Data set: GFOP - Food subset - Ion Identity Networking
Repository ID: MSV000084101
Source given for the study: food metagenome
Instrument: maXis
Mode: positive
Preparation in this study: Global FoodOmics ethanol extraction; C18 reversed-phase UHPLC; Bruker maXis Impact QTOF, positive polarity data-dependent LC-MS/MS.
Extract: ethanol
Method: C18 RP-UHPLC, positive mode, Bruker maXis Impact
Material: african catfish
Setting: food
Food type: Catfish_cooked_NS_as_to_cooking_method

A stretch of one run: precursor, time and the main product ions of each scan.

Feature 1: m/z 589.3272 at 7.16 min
peak_mz 86.095 rel 4 | peak_mz 104.108 rel 29 | peak_mz 146.981 rel 11 | peak_mz 184.073 rel 18 | peak_mz 290.153 rel 4 | peak_mz 387.288 rel 14 | peak_mz 475.212 rel 4 | peak_mz 489.235 rel 5 | peak_mz 533.260 rel 100 | peak_mz 534.263 rel 19

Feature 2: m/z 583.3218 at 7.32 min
peak_mz 98.981 rel 8 | peak_mz 124.998 rel 7 | peak_mz 140.067 rel 3 | peak_mz 155.010 rel 86 | peak_mz 184.072 rel 100 | peak_mz 185.077 rel 7 | peak_mz 243.026 rel 4 | peak_mz 267.265 rel 8 | peak_mz 317.062 rel 5 | peak_mz 341.301 rel 25 | peak_mz 342.309 rel 8 | peak_mz 558.014 rel 6 | peak_mz 580.357 rel 5 | peak_mz 581.357 rel 4

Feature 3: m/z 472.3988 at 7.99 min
peak_mz 83.086 rel 2 | peak_mz 85.029 rel 33 | peak_mz 144.099 rel 7 | peak_mz 145.048 rel 12 | peak_mz 162.111 rel 2 | peak_mz 184.071 rel 1 | peak_mz 195.174 rel 2 | peak_mz 275.265 rel 2 | peak_mz 395.310 rel 5 | peak_mz 396.317 rel 1 | peak_mz 472.398 rel 100

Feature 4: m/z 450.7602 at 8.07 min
peak_mz 86.097 rel 5 | peak_mz 120.079 rel 18 | peak_mz 121.083 rel 5 | peak_mz 125.000 rel 12 | peak_mz 166.065 rel 4 | peak_mz 184.072 rel 100 | peak_mz 185.076 rel 7 | peak_mz 206.062 rel 6 | peak_mz 212.107 rel 6 | peak_mz 286.150 rel 4 | peak_mz 343.195 rel 7 | peak_mz 361.205 rel 7

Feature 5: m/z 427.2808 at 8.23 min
peak_mz 85.028 rel 55 | peak_mz 131.000 rel 8 | peak_mz 144.098 rel 11 | peak_mz 149.012 rel 14 | peak_mz 184.075 rel 11 | peak_mz 303.183 rel 5 | peak_mz 369.209 rel 12 | peak_mz 369.301 rel 11 | peak_mz 370.214 rel 6 | peak_mz 427.279 rel 100

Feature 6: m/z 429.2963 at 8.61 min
peak_mz 184.073 rel 11 | peak_mz 339.220 rel 5 | peak_mz 371.226 rel 5 | peak_mz 429.297 rel 100

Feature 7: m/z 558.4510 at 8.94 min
peak_mz 135.117 rel 17 | peak_mz 223.061 rel 32 | peak_mz 224.066 rel 26 | peak_mz 225.042 rel 18 | peak_mz 226.046 rel 18 | peak_mz 286.012 rel 14 | peak_mz 299.066 rel 15 | peak_mz 300.062 rel 28 | peak_mz 301.061 rel 18 | peak_mz 355.072 rel 27 | peak_mz 356.072 rel 16 | peak_mz 357.067 rel 30 | peak_mz 558.453 rel 100

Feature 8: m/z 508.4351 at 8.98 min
peak_mz 85.029 rel 19 | peak_mz 140.068 rel 4 | peak_mz 144.100 rel 5 | peak_mz 184.072 rel 7 | peak_mz 283.188 rel 4 | peak_mz 505.328 rel 4 | peak_mz 508.436 rel 100

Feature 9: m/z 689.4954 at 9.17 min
peak_mz 184.072 rel 5 | peak_mz 353.231 rel 4 | peak_mz 409.253 rel 5 | peak_mz 686.467 rel 10 | peak_mz 687.472 rel 13 | peak_mz 689.495 rel 100

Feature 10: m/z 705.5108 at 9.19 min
peak_mz 184.072 rel 1 | peak_mz 353.303 rel 1 | peak_mz 705.512 rel 100

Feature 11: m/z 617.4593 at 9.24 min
peak_mz 289.939 rel 1 | peak_mz 331.955 rel 2 | peak_mz 351.958 rel 1 | peak_mz 353.949 rel 1 | peak_mz 393.970 rel 4 | peak_mz 413.974 rel 2 | peak_mz 415.972 rel 3 | peak_mz 455.986 rel 4 | peak_mz 457.984 rel 1 | peak_mz 475.993 rel 3 | peak_mz 477.988 rel 6 | peak_mz 540.004 rel 17 | peak_mz 558.018 rel 5 | peak_mz 617.458 rel 100

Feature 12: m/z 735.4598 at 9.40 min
peak_mz 184.073 rel 34 | peak_mz 195.083 rel 9 | peak_mz 206.066 rel 10 | peak_mz 212.112 rel 36 | peak_mz 230.120 rel 9 | peak_mz 246.172 rel 9 | peak_mz 304.158 rel 27 | peak_mz 313.273 rel 22 | peak_mz 377.190 rel 30 | peak_mz 451.230 rel 13 | peak_mz 467.368 rel 10 | peak_mz 497.232 rel 26 | peak_mz 542.386 rel 15 | peak_mz 735.464 rel 100

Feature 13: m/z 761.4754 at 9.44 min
peak_mz 184.072 rel 84 | peak_mz 212.110 rel 44 | peak_mz 230.121 rel 9 | peak_mz 240.105 rel 14 | peak_mz 286.147 rel 11 | peak_mz 304.158 rel 12 | peak_mz 339.288 rel 26 | peak_mz 377.189 rel 22 | peak_mz 405.180 rel 13 | peak_mz 479.220 rel 13 | peak_mz 497.231 rel 17 | peak_mz 568.404 rel 11 | peak_mz 617.455 rel 19 | peak_mz 761.476 rel 100

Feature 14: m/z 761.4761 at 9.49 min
peak_mz 184.073 rel 100 | peak_mz 212.110 rel 11 | peak_mz 230.120 rel 7 | peak_mz 240.106 rel 7 | peak_mz 339.295 rel 4 | peak_mz 365.302 rel 12 | peak_mz 421.328 rel 4 | peak_mz 423.309 rel 7 | peak_mz 479.224 rel 4 | peak_mz 497.232 rel 4 | peak_mz 568.400 rel 5 | peak_mz 569.412 rel 4 | peak_mz 691.513 rel 7 | peak_mz 761.473 rel 33

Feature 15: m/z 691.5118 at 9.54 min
peak_mz 184.072 rel 19 | peak_mz 353.233 rel 4 | peak_mz 409.259 rel 4 | peak_mz 505.350 rel 3 | peak_mz 688.484 rel 6 | peak_mz 689.496 rel 18 | peak_mz 691.510 rel 100

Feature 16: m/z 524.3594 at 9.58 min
peak_mz 173.156 rel 3 | peak_mz 184.076 rel 4 | peak_mz 385.271 rel 3 | peak_mz 524.360 rel 100

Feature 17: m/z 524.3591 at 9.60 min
peak_mz 184.071 rel 6 | peak_mz 385.270 rel 7 | peak_mz 524.361 rel 100

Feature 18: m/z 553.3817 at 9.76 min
peak_mz 184.070 rel 2 | peak_mz 550.621 rel 4 | peak_mz 551.326 rel 5 | peak_mz 551.632 rel 2 | peak_mz 553.381 rel 100

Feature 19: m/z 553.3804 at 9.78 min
peak_mz 157.109 rel 1 | peak_mz 550.625 rel 4 | peak_mz 551.346 rel 1 | peak_mz 551.637 rel 2 | peak_mz 553.381 rel 100

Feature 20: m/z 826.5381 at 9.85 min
peak_mz 86.095 rel 2 | peak_mz 124.998 rel 2 | peak_mz 146.981 rel 14 | peak_mz 184.073 rel 100 | peak_mz 185.075 rel 9 | peak_mz 619.471 rel 4 | peak_mz 641.451 rel 26 | peak_mz 642.456 rel 13 | peak_mz 643.459 rel 2 | peak_mz 765.446 rel 14 | peak_mz 766.448 rel 7 | peak_mz 806.564 rel 4 | peak_mz 824.519 rel 22 | peak_mz 826.531 rel 5

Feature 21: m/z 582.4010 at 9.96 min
peak_mz 173.152 rel 1 | peak_mz 558.017 rel 1 | peak_mz 582.401 rel 100

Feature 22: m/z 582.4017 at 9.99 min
peak_mz 184.071 rel 1 | peak_mz 558.023 rel 2 | peak_mz 582.402 rel 100

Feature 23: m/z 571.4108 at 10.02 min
peak_mz 115.111 rel 42 | peak_mz 173.151 rel 80 | peak_mz 184.073 rel 100 | peak_mz 369.262 rel 36 | peak_mz 371.240 rel 32 | peak_mz 559.382 rel 23 | peak_mz 569.426 rel 28

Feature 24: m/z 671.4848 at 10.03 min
peak_mz 124.999 rel 2 | peak_mz 184.073 rel 100 | peak_mz 185.075 rel 2 | peak_mz 335.220 rel 4 | peak_mz 671.484 rel 59

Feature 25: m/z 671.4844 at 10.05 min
peak_mz 125.000 rel 3 | peak_mz 184.073 rel 100 | peak_mz 185.076 rel 2 | peak_mz 335.220 rel 5 | peak_mz 391.245 rel 3 | peak_mz 671.485 rel 63

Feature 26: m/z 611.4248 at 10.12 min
peak_mz 611.422 rel 100 | peak_mz 611.923 rel 75

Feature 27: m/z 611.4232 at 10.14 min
peak_mz 173.155 rel 1 | peak_mz 184.074 rel 1 | peak_mz 611.422 rel 100

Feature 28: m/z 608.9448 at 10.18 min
peak_mz 145.102 rel 34 | peak_mz 147.117 rel 28 | peak_mz 152.080 rel 43 | peak_mz 173.155 rel 30 | peak_mz 175.147 rel 31 | peak_mz 184.077 rel 39 | peak_mz 198.088 rel 60 | peak_mz 369.349 rel 100 | peak_mz 566.425 rel 74 | peak_mz 605.429 rel 31

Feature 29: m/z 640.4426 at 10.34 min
peak_mz 313.269 rel 1 | peak_mz 640.443 rel 100

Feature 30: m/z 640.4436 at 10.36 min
peak_mz 173.153 rel 1 | peak_mz 640.443 rel 100

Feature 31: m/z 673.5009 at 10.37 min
peak_mz 184.072 rel 71 | peak_mz 185.075 rel 4 | peak_mz 335.220 rel 8 | peak_mz 336.224 rel 2 | peak_mz 391.245 rel 5 | peak_mz 671.484 rel 4 | peak_mz 673.500 rel 100

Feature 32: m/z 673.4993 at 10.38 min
peak_mz 184.073 rel 37 | peak_mz 185.074 rel 2 | peak_mz 335.217 rel 6 | peak_mz 336.223 rel 2 | peak_mz 339.291 rel 2 | peak_mz 391.245 rel 3 | peak_mz 392.249 rel 1 | peak_mz 533.383 rel 1 | peak_mz 559.397 rel 1 | peak_mz 671.487 rel 3 | peak_mz 673.500 rel 100

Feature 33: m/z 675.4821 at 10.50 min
peak_mz 86.098 rel 2 | peak_mz 184.073 rel 100 | peak_mz 185.074 rel 4 | peak_mz 363.213 rel 15 | peak_mz 364.206 rel 3 | peak_mz 419.233 rel 3 | peak_mz 420.249 rel 2 | peak_mz 672.481 rel 3 | peak_mz 673.498 rel 23 | peak_mz 675.479 rel 73

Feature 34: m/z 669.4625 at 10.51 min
peak_mz 184.072 rel 3 | peak_mz 669.465 rel 100

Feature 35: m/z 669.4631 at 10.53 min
peak_mz 173.153 rel 1 | peak_mz 184.076 rel 1 | peak_mz 669.465 rel 100

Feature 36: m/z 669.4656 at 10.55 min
peak_mz 115.112 rel 1 | peak_mz 173.151 rel 1 | peak_mz 669.465 rel 100

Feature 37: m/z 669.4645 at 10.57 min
peak_mz 115.109 rel 1 | peak_mz 669.465 rel 100

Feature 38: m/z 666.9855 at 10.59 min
peak_mz 115.110 rel 78 | peak_mz 173.156 rel 100

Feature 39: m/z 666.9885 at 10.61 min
peak_mz 173.155 rel 100 | peak_mz 663.497 rel 100

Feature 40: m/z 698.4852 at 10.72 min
peak_mz 173.152 rel 2 | peak_mz 184.076 rel 1 | peak_mz 185.133 rel 1 | peak_mz 251.241 rel 1 | peak_mz 264.269 rel 1 | peak_mz 361.275 rel 2 | peak_mz 362.280 rel 1 | peak_mz 682.514 rel 1 | peak_mz 698.485 rel 100

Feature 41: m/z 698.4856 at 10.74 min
peak_mz 121.099 rel 1 | peak_mz 173.155 rel 1 | peak_mz 184.071 rel 2 | peak_mz 238.255 rel 1 | peak_mz 361.275 rel 2 | peak_mz 362.279 rel 1 | peak_mz 514.458 rel 1 | peak_mz 601.517 rel 1 | peak_mz 602.524 rel 1 | peak_mz 681.505 rel 1 | peak_mz 698.485 rel 100

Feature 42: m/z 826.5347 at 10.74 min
peak_mz 146.981 rel 61 | peak_mz 184.073 rel 98 | peak_mz 337.269 rel 5 | peak_mz 621.487 rel 19 | peak_mz 622.490 rel 11 | peak_mz 643.468 rel 100 | peak_mz 644.473 rel 49 | peak_mz 645.475 rel 11 | peak_mz 687.627 rel 10 | peak_mz 688.633 rel 5 | peak_mz 767.460 rel 66 | peak_mz 768.463 rel 42 | peak_mz 769.467 rel 9 | peak_mz 826.535 rel 85

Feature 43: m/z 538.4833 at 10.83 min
peak_mz 85.028 rel 16 | peak_mz 236.236 rel 9 | peak_mz 237.240 rel 5 | peak_mz 254.249 rel 5 | peak_mz 281.292 rel 19 | peak_mz 282.280 rel 57 | peak_mz 283.281 rel 10 | peak_mz 299.304 rel 9 | peak_mz 479.415 rel 7 | peak_mz 538.483 rel 100

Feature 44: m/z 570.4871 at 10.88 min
peak_mz 184.075 rel 5 | peak_mz 570.484 rel 100

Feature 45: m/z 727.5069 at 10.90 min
peak_mz 173.152 rel 2 | peak_mz 184.073 rel 28 | peak_mz 185.077 rel 2 | peak_mz 725.536 rel 2 | peak_mz 727.507 rel 100

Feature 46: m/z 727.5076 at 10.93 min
peak_mz 173.154 rel 1 | peak_mz 184.072 rel 14 | peak_mz 185.078 rel 1 | peak_mz 725.511 rel 1 | peak_mz 727.506 rel 100

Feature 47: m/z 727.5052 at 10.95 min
peak_mz 115.110 rel 1 | peak_mz 184.072 rel 6 | peak_mz 185.076 rel 1 | peak_mz 725.512 rel 1 | peak_mz 727.506 rel 100

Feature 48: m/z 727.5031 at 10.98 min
peak_mz 173.151 rel 1 | peak_mz 184.072 rel 11 | peak_mz 585.487 rel 1 | peak_mz 669.407 rel 1 | peak_mz 725.498 rel 1 | peak_mz 727.505 rel 100

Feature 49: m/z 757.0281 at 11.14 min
peak_mz 86.096 rel 1 | peak_mz 125.003 rel 1 | peak_mz 164.005 rel 3 | peak_mz 173.155 rel 1 | peak_mz 184.072 rel 44 | peak_mz 185.072 rel 2 | peak_mz 186.075 rel 1 | peak_mz 615.490 rel 1 | peak_mz 619.463 rel 1 | peak_mz 687.488 rel 2 | peak_mz 713.455 rel 4 | peak_mz 714.454 rel 2 | peak_mz 754.540 rel 3 | peak_mz 757.029 rel 100

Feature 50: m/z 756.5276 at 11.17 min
peak_mz 115.109 rel 1 | peak_mz 184.073 rel 22 | peak_mz 185.075 rel 1 | peak_mz 231.199 rel 1 | peak_mz 385.272 rel 1 | peak_mz 585.449 rel 1 | peak_mz 615.471 rel 1 | peak_mz 616.479 rel 1 | peak_mz 687.495 rel 4 | peak_mz 688.512 rel 1 | peak_mz 713.445 rel 1 | peak_mz 714.452 rel 1 | peak_mz 754.537 rel 2 | peak_mz 756.527 rel 100

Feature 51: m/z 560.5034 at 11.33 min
peak_mz 557.506 rel 2 | peak_mz 560.502 rel 100

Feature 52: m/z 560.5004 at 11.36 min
peak_mz 117.960 rel 1 | peak_mz 560.501 rel 100

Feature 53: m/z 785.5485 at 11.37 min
peak_mz 164.009 rel 1 | peak_mz 173.151 rel 1 | peak_mz 184.074 rel 3 | peak_mz 185.082 rel 2 | peak_mz 560.502 rel 4 | peak_mz 601.466 rel 2 | peak_mz 645.489 rel 1 | peak_mz 725.449 rel 5 | peak_mz 726.453 rel 2 | peak_mz 782.509 rel 1 | peak_mz 785.548 rel 100

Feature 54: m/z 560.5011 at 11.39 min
peak_mz 559.517 rel 17 | peak_mz 560.421 rel 1 | peak_mz 560.501 rel 100

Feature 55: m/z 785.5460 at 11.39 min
peak_mz 173.153 rel 2 | peak_mz 184.074 rel 2 | peak_mz 579.472 rel 1 | peak_mz 601.461 rel 2 | peak_mz 605.460 rel 1 | peak_mz 642.495 rel 1 | peak_mz 645.490 rel 1 | peak_mz 725.455 rel 2 | peak_mz 726.445 rel 2 | peak_mz 782.507 rel 2 | peak_mz 783.517 rel 1 | peak_mz 785.547 rel 100

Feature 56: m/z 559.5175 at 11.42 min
peak_mz 81.070 rel 4 | peak_mz 274.256 rel 6 | peak_mz 559.517 rel 100

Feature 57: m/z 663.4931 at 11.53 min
peak_mz 660.532 rel 10 | peak_mz 661.541 rel 5 | peak_mz 663.493 rel 100

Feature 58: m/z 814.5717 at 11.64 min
peak_mz 120.967 rel 3 | peak_mz 164.008 rel 6 | peak_mz 184.072 rel 15 | peak_mz 185.078 rel 2 | peak_mz 650.532 rel 3 | peak_mz 671.497 rel 9 | peak_mz 672.507 rel 6 | peak_mz 689.508 rel 3 | peak_mz 769.469 rel 5 | peak_mz 770.480 rel 3 | peak_mz 810.491 rel 2 | peak_mz 811.484 rel 3 | peak_mz 812.514 rel 9 | peak_mz 814.570 rel 100

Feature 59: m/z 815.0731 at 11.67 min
peak_mz 164.008 rel 3 | peak_mz 184.074 rel 14 | peak_mz 649.512 rel 2 | peak_mz 671.499 rel 7 | peak_mz 672.504 rel 5 | peak_mz 673.507 rel 1 | peak_mz 689.502 rel 1 | peak_mz 769.476 rel 4 | peak_mz 770.481 rel 3 | peak_mz 811.494 rel 2 | peak_mz 811.628 rel 2 | peak_mz 812.519 rel 7 | peak_mz 813.529 rel 3 | peak_mz 815.071 rel 100

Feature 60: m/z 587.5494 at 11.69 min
peak_mz 587.549 rel 100

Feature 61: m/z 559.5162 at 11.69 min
peak_mz 557.499 rel 6 | peak_mz 559.518 rel 100

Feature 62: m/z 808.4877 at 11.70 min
peak_mz 167.979 rel 8 | peak_mz 184.073 rel 49 | peak_mz 185.077 rel 3 | peak_mz 185.994 rel 3 | peak_mz 264.266 rel 4 | peak_mz 373.212 rel 8 | peak_mz 415.224 rel 3 | peak_mz 487.224 rel 8 | peak_mz 552.245 rel 7 | peak_mz 671.497 rel 6 | peak_mz 804.489 rel 3 | peak_mz 805.494 rel 5 | peak_mz 805.572 rel 3 | peak_mz 808.485 rel 100

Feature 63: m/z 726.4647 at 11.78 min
peak_mz 608.393 rel 2 | peak_mz 685.435 rel 100 | peak_mz 686.438 rel 49 | peak_mz 687.442 rel 10

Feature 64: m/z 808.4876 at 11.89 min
peak_mz 167.979 rel 8 | peak_mz 184.073 rel 52 | peak_mz 185.077 rel 4 | peak_mz 301.210 rel 3 | peak_mz 373.212 rel 9 | peak_mz 415.224 rel 3 | peak_mz 480.246 rel 3 | peak_mz 487.224 rel 8 | peak_mz 530.269 rel 3 | peak_mz 552.244 rel 3 | peak_mz 671.497 rel 4 | peak_mz 805.504 rel 4 | peak_mz 805.554 rel 4 | peak_mz 808.486 rel 100

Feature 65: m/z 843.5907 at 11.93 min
peak_mz 184.073 rel 7 | peak_mz 843.589 rel 100

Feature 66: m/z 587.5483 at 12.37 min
peak_mz 585.531 rel 11 | peak_mz 587.548 rel 100

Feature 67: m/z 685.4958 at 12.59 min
peak_mz 90.976 rel 8 | peak_mz 617.508 rel 100 | peak_mz 618.511 rel 36 | peak_mz 619.513 rel 10 | peak_mz 682.557 rel 3

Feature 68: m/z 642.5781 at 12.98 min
peak_mz 575.501 rel 3 | peak_mz 640.398 rel 3 | peak_mz 640.901 rel 4 | peak_mz 642.581 rel 100

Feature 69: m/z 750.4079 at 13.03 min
peak_mz 693.353 rel 2 | peak_mz 709.379 rel 100 | peak_mz 710.383 rel 49 | peak_mz 711.381 rel 51 | peak_mz 712.381 rel 18 | peak_mz 713.385 rel 3 | peak_mz 750.413 rel 2

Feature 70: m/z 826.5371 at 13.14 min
peak_mz 86.097 rel 5 | peak_mz 146.981 rel 56 | peak_mz 184.073 rel 85 | peak_mz 513.239 rel 5 | peak_mz 621.489 rel 18 | peak_mz 622.490 rel 10 | peak_mz 643.470 rel 100 | peak_mz 644.474 rel 47 | peak_mz 645.480 rel 12 | peak_mz 687.629 rel 10 | peak_mz 767.463 rel 76 | peak_mz 768.466 rel 43 | peak_mz 769.471 rel 10 | peak_mz 826.537 rel 90
